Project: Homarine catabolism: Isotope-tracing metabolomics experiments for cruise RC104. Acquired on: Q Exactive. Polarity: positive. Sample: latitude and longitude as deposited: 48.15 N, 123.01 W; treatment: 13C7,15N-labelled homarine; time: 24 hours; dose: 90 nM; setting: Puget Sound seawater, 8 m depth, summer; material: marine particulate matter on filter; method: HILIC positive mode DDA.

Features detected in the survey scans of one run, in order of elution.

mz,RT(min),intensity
222.1123,14.92,6.3e3
245.0273,14.94,7.8e3
140.0817,14.94,7.5e3
767.9709,14.94,7.4e3
837.0063,14.94,7.2e3
882.9647,14.94,5.9e3
396.3945,14.99,9.8e3
74.0930,14.99,7.6e3
72.0775,14.99,7.1e3
244.1906,14.99,6.9e3
208.1907,14.99,6.2e3
352.2592,15.01,8.8e3
166.0498,15.01,8.3e3
153.0506,15.01,7.5e3
139.9878,15.01,7.2e3
149.1173,15.01,7.1e3
139.0501,15.01,6.4e3
101.0827,15.01,6.3e3
107.0607,15.01,6.2e3
202.0855,15.04,2.2e4
104.0372,15.04,7.6e3
714.9478,15.04,7.3e3
96.0529,15.04,6.9e3
506.0406,15.04,5.8e3
270.1479,15.06,2.7e4
700.8687,15.06,9.5e3
358.2009,15.06,8.9e3
240.1422,15.06,7.6e3
286.2123,15.06,6.5e3
356.0755,15.08,3.7e4
257.9322,15.08,2.5e4
601.8523,15.08,2.0e4
716.8465,15.08,1.6e4
602.9137,15.08,8.8e3
721.8016,15.08,8.2e3
181.1627,15.08,7.7e3
493.9566,15.08,7.3e3
831.8400,15.08,7.3e3
487.9199,15.08,6.8e3
486.8586,15.11,2.9e4
371.8645,15.11,1.8e4
470.8810,15.11,1.7e4
372.9261,15.11,1.5e4
332.1153,15.11,1.2e4
624.9280,15.11,9.3e3
488.8538,15.11,6.5e3
396.0018,15.11,6.4e3
183.9651,15.13,3.0e4
309.0394,15.13,3.0e4
520.3549,15.13,2.7e4
91.0296,15.13,2.7e4
412.8911,15.13,2.6e4
394.9405,15.13,2.1e4
281.0080,15.13,1.9e4
509.9344,15.13,1.7e4
396.9135,15.13,1.5e4
514.8899,15.13,1.4e4
493.8827,15.13,1.0e4
629.8836,15.13,9.4e3
491.8138,15.13,8.2e3
424.9447,15.13,6.9e3
452.0645,15.13,6.9e3
312.2292,15.13,6.1e3
183.0270,15.13,5.9e3
338.9238,15.15,5.0e4
417.8465,15.15,2.5e4
222.1195,15.15,1.8e4
399.8960,15.15,1.7e4
322.9462,15.15,1.7e4
440.9224,15.15,1.5e4
158.9125,15.15,1.4e4
428.9888,15.15,1.3e4
474.8381,15.15,1.0e4
278.8617,15.15,1.0e4
422.9716,15.15,9.9e3
101.0349,15.15,8.8e3
519.8452,15.15,8.8e3
83.0657,15.15,7.8e3
179.0637,15.15,7.3e3
240.9058,15.15,6.5e3
379.9377,15.15,6.4e3
378.0575,15.15,6.2e3
297.8973,15.17,4.9e4
262.8877,15.17,4.6e4
285.9636,15.17,4.5e4
320.9732,15.17,2.4e4
405.9129,15.17,1.7e4
401.8689,15.17,1.2e4
382.8368,15.17,9.1e3
258.9671,15.17,9.1e3
304.9955,15.17,8.2e3
439.8284,15.17,6.2e3
340.9196,15.17,5.8e3
315.9586,15.20,2.2e4
299.9810,15.20,1.8e4
417.8973,15.20,1.2e4
281.9830,15.20,1.2e4
376.8708,15.20,1.1e4
398.8018,15.20,1.0e4
301.9376,15.20,9.3e3
167.0469,15.20,8.4e3
420.7838,15.20,6.9e3
401.9196,15.20,6.7e3
458.8607,15.20,6.4e3
480.8425,15.20,6.2e3
362.0892,15.20,6.2e3
264.8836,15.20,5.8e3
319.8794,15.22,3.3e4
360.9057,15.22,1.3e4
375.8368,15.22,8.8e3
144.9343,15.22,5.9e3
298.9470,15.24,2.0e4
284.8697,15.24,1.3e4
325.8836,15.24,9.3e3
261.9303,15.24,7.4e3
383.8594,15.24,7.1e3
335.8530,15.24,6.5e3
364.9446,15.24,6.3e3
223.9450,15.27,3.1e4
341.8613,15.27,1.9e4
217.9405,15.27,1.7e4
273.8980,15.27,1.5e4
340.9038,15.30,2.5e4
204.9130,15.30,2.0e4
340.8272,15.30,8.1e3
242.9524,15.30,6.9e3
274.9320,15.32,2.1e4
222.9109,15.32,1.7e4
199.9301,15.32,1.6e4
257.9204,15.32,1.4e4
153.0901,15.32,1.2e4
258.9546,15.32,9.8e3
285.2000,15.32,7.3e3
180.8944,15.34,1.6e4
314.9245,15.34,1.0e4
305.8941,15.34,8.0e3
256.9304,15.34,7.9e3
120.0238,15.34,7.5e3
270.8846,15.34,6.0e3
339.8698,15.37,2.5e4
255.8964,15.37,9.6e3
436.3418,15.37,6.6e3
289.9252,15.39,1.1e4
256.8864,15.39,9.1e3
338.8358,15.39,6.9e3
198.8961,15.41,1.6e4
134.9665,15.41,8.9e3
226.9766,15.41,6.1e3
138.9872,15.41,5.9e3
297.9129,15.44,1.1e4
156.9484,15.44,7.5e3
139.0074,15.44,6.8e3
331.8976,15.46,6.6e3
208.1696,15.46,6.1e3
217.0070,15.49,1.5e4
211.0026,15.51,1.1e4
214.1096,15.51,1.1e4
230.9164,15.51,1.0e4
311.9071,15.51,7.3e3
167.0128,15.51,7.0e3
191.9580,15.51,6.7e3
156.0768,15.51,5.8e3
231.9505,15.53,1.4e4
190.9240,15.53,8.8e3
195.0251,15.53,8.0e3
139.0282,15.53,7.1e3
232.9844,15.56,2.1e4
203.1503,15.56,1.4e4
252.0290,15.56,6.3e3
180.1091,15.58,1.6e4
313.0004,15.60,6.2e3
288.8826,15.60,5.9e3
117.1137,15.62,1.8e4
320.8342,15.65,6.5e3
139.0074,15.65,6.0e3
73.0782,15.67,6.0e3
363.8846,15.70,9.9e3
308.0909,15.72,1.3e4
73.0403,15.72,7.2e3
98.9888,15.72,6.3e3
109.1015,15.74,6.2e3
179.0637,15.77,6.2e3
238.8884,15.81,3.7e4
234.0769,15.81,1.4e4
157.9794,15.81,7.6e3
123.0489,15.81,7.4e3
88.0878,15.84,7.0e3
115.9643,15.84,6.6e3
321.9008,15.84,5.8e3
383.8595,15.86,6.4e3
140.0818,15.88,5.8e3
304.8602,15.91,2.0e4
117.0661,15.91,7.8e3
148.9434,15.91,7.0e3
125.0446,15.91,6.4e3
138.0549,15.91,6.1e3
165.1468,15.91,6.0e3
139.0074,15.93,6.3e3
197.1285,15.95,6.8e3
244.9345,15.98,6.9e3
